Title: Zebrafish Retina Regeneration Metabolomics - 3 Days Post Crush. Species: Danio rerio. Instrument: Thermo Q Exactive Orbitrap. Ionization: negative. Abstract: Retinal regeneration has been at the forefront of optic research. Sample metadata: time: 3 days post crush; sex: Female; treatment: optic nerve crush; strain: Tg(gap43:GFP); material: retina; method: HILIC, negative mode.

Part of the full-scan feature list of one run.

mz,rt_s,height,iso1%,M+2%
329.240,301,1.2e6,-,-
252.146,301,9.6e5,-,-
411.236,301,6.6e5,-,-
308.136,301,6.4e5,-,-
238.130,301,5.5e5,-,-
330.118,301,3.2e5,-,-
157.011,301,3.1e5,-,-
208.950,301,2.8e5,-,-
439.194,301,2.6e5,-,-
254.034,301,1.2e5,-,-
241.093,302,1.1e6,-,-
257.984,302,7.8e5,11,-
185.012,302,6.0e5,-,-
248.121,302,5.5e5,-,-
288.177,302,4.0e5,-,-
437.215,302,3.6e5,-,-
228.101,302,2.5e5,-,-
146.082,302,2.1e5,-,-
300.107,302,1.9e5,-,-
134.100,302,1.8e5,-,-
219.101,302,1.2e5,-,-
78.985,303,1.6e6,-,-
151.060,303,1.1e6,-,-
71.013,303,3.3e5,-,-
420.173,303,1.8e5,-,-
195.063,303,1.8e5,-,-
211.134,303,1.3e5,-,-
230.098,303,1.2e5,-,-
112.998,303,1.2e5,-,-
196.047,304,1.8e6,-,-
135.026,304,1.2e6,-,-
194.905,304,1.1e6,-,-
300.076,304,3.8e5,-,-
392.070,304,2.5e5,-,-
137.035,304,2.5e5,-,-
190.999,304,2.4e5,-,-
222.012,304,2.1e5,-,-
136.111,304,1.6e5,-,-
324.108,304,1.5e5,-,-
87.727,304,1.5e5,-,-
303.120,304,1.4e5,-,-
144.066,304,1.3e5,-,-
189.949,304,1.2e5,-,-
136.123,304,1.1e5,-,-
141.016,305,1.6e6,-,-
252.951,305,1.4e6,-,-
188.949,305,1.1e6,-,-
115.020,305,9.0e5,10,-
281.100,305,5.4e5,-,-
318.029,305,4.6e5,-,-
134.894,305,4.4e5,-,-
134.030,305,3.4e5,-,-
213.004,305,2.7e5,-,-
330.929,305,2.5e5,-,-
211.058,305,2.3e5,-,-
271.013,305,2.3e5,-,-
168.052,305,2.3e5,-,-
282.059,305,2.2e5,-,-
236.033,305,2.1e5,-,-
192.998,305,2.0e5,-,-
144.959,305,1.9e5,-,-
201.088,305,1.7e5,-,-
88.039,305,1.7e5,-,-
211.009,305,1.7e5,-,-
241.974,305,1.6e5,-,-
789.526,305,1.6e5,-,-
256.078,305,1.5e5,-,-
298.990,305,1.3e5,-,-
80.981,305,1.2e5,-,-
88.554,305,1.2e5,-,-
233.924,305,1.1e5,-,-
212.008,305,1.1e5,-,-
87.725,305,1.1e5,-,-
248.043,305,1.1e5,-,-
316.121,305,1.0e5,-,-
172.957,306,2.0e6,-,-
232.925,306,6.2e5,-,-
105.018,306,5.0e5,-,-
288.987,306,3.7e5,-,-
244.968,306,3.6e5,-,-
419.175,306,2.8e5,-,-
114.023,306,2.7e5,-,-
315.070,306,2.0e5,-,-
270.976,306,1.7e5,-,-
364.088,306,1.4e5,-,-
253.951,306,1.3e5,-,-
421.170,306,1.3e5,-,-
366.117,306,1.3e5,-,-
505.156,306,1.1e5,-,-
87.008,307,1.3e6,-,-
101.023,307,6.9e5,-,-
310.073,307,6.3e5,-,-
226.969,307,1.5e5,-,-
181.048,307,1.4e5,-,-
245.067,307,1.1e5,-,-
281.108,308,1.8e6,-,-
400.213,308,1.0e6,11,-
381.034,308,8.8e5,-,-
129.055,308,7.2e5,-,-
231.135,308,5.1e5,-,-
